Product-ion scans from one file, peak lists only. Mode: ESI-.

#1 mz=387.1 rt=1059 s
<pre>
341.2[999]
</pre>

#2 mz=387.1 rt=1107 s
<pre>
341.2[999]
</pre>

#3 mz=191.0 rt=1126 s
<pre>
110.9[999]
129.0[20]
172.9[199]
</pre>

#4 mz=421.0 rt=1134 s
<pre>
191.0[999]
403.1[42]
</pre>

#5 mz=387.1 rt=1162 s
<pre>
341.1[999]
</pre>

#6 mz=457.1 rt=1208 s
<pre>
341.1[999]
</pre>

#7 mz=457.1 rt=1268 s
<pre>
179.0[26]
341.2[999]
</pre>

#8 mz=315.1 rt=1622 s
<pre>
108.9[56]
153.0[999]
269.1[45]
</pre>

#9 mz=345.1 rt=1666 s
<pre>
136.9[169]
299.2[999]
</pre>

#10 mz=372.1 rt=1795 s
<pre>
163.9[999]
326.0[52]
</pre>

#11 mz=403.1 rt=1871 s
<pre>
149.9[64]
165.0[159]
195.0[999]
385.1[64]
</pre>

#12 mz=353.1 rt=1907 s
<pre>
135.0[53]
179.0[308]
180.1[25]
191.0[999]
192.1[50]
</pre>

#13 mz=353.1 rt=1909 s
<pre>
135.1[63]
173.0[34]
179.0[409]
180.0[61]
191.0[999]
192.1[148]
</pre>

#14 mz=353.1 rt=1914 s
<pre>
134.9[79]
173.0[25]
179.1[430]
191.0[999]
</pre>

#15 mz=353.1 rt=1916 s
<pre>
135.0[81]
173.0[24]
179.0[396]
191.0[999]
</pre>

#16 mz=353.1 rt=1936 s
<pre>
135.0[74]
173.0[22]
179.0[403]
180.0[42]
191.0[999]
192.1[83]
</pre>

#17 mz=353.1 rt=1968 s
<pre>
135.0[79]
172.9[28]
179.0[371]
191.0[999]
</pre>

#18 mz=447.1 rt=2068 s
<pre>
284.1[269]
285.1[999]
297.1[22]
299.1[54]
321.1[30]
327.1[32]
</pre>

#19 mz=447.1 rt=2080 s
<pre>
284.1[221]
285.1[999]
286.1[129]
299.1[46]
321.1[23]
327.1[34]
</pre>

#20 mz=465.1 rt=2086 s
<pre>
241.1[175]
242.1[27]
285.1[999]
286.1[131]
339.1[67]
</pre>

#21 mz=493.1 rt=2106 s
<pre>
446.0[128]
447.2[999]
</pre>

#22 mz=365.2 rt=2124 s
<pre>
185.2[36]
203.1[49]
329.3[61]
347.2[999]
</pre>

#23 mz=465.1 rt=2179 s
<pre>
199.1[27]
241.0[213]
243.1[21]
285.1[999]
303.1[311]
329.2[64]
339.1[100]
355.2[48]
</pre>

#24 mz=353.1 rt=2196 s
<pre>
173.1[26]
179.1[55]
191.0[999]
192.0[260]
</pre>

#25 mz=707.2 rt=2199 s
<pre>
353.1[999]
</pre>

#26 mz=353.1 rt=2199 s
<pre>
179.0[54]
191.0[999]
192.1[112]
</pre>

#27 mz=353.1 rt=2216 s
<pre>
179.0[34]
191.0[999]
</pre>

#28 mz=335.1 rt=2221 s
<pre>
289.1[999]
</pre>

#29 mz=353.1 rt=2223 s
<pre>
179.1[35]
191.0[999]
192.1[47]
</pre>

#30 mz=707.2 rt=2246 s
<pre>
353.2[999]
706.9[392]
</pre>

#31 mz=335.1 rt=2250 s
<pre>
289.1[999]
</pre>

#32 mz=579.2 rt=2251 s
<pre>
245.1[58]
289.1[999]
290.1[29]
408.3[28]
409.4[38]
426.3[35]
427.2[76]
451.3[37]
469.3[61]
561.3[32]
</pre>

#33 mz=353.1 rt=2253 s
<pre>
179.1[41]
191.0[999]
192.1[96]
</pre>

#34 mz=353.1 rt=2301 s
<pre>
179.0[30]
191.0[999]
</pre>

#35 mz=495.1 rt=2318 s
<pre>
269.1[86]
287.1[24]
449.1[999]
</pre>

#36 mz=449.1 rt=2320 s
<pre>
269.1[999]
287.1[225]
</pre>

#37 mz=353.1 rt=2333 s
<pre>
179.1[28]
191.1[999]
192.0[57]
</pre>

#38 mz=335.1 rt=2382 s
<pre>
289.1[999]
</pre>

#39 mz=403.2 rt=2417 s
<pre>
197.1[197]
241.1[999]
</pre>

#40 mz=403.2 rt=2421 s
<pre>
197.1[178]
241.1[999]
</pre>

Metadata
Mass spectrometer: LTQ-FT
